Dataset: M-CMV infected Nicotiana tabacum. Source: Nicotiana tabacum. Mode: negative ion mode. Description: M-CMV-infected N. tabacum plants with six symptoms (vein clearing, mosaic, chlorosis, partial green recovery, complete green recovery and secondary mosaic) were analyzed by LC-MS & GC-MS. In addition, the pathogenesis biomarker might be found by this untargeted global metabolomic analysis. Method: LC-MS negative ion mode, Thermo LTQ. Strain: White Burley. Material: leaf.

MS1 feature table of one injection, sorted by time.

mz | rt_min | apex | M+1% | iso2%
98.2 | 5.97 | 2.5e3 | - | -
85.0 | 5.97 | 2.4e3 | - | -
641.4 | 5.97 | 1.8e3 | - | -
694.6 | 5.97 | 1.6e3 | - | -
699.2 | 5.97 | 1.6e3 | - | -
292.6 | 5.97 | 1.3e3 | - | -
527.6 | 5.97 | 1.2e3 | - | -
312.6 | 5.97 | 1.1e3 | - | -
233.3 | 5.97 | 1.1e3 | - | -
376.3 | 5.97 | 1.1e3 | - | -
655.2 | 5.98 | 3.2e3 | - | -
970.7 | 5.98 | 3.0e3 | - | -
935.2 | 5.98 | 2.0e3 | - | -
536.6 | 5.98 | 1.3e3 | - | -
416.3 | 5.98 | 1.3e3 | - | -
226.3 | 5.99 | 2.2e3 | - | -
433.5 | 5.99 | 2.2e3 | - | -
706.9 | 5.99 | 2.2e3 | - | -
298.4 | 5.99 | 2.0e3 | - | -
653.6 | 5.99 | 1.9e3 | - | -
409.5 | 5.99 | 1.6e3 | - | -
535.6 | 5.99 | 1.5e3 | - | -
197.3 | 5.99 | 1.2e3 | - | -
842.6 | 5.99 | 1.2e3 | - | -
782.9 | 5.99 | 1.2e3 | - | -
765.7 | 5.99 | 9.8e2 | - | -
978.3 | 5.99 | 9.6e2 | - | -
639.4 | 5.99 | 4.3e3 | - | -
152.1 | 5.99 | 2.9e3 | - | -
670.4 | 5.99 | 2.4e3 | - | -
679.9 | 5.99 | 2.3e3 | - | -
944.9 | 5.99 | 1.8e3 | 87 | -
868.3 | 5.99 | 1.7e3 | - | -
352.6 | 5.99 | 1.6e3 | - | -
954.5 | 5.99 | 1.4e3 | - | -
247.1 | 5.99 | 1.2e3 | - | -
543.3 | 5.99 | 1.1e3 | - | -
222.2 | 5.99 | 1.1e3 | - | -
217.2 | 5.99 | 1.0e3 | - | -
578.7 | 5.99 | 9.0e2 | - | -
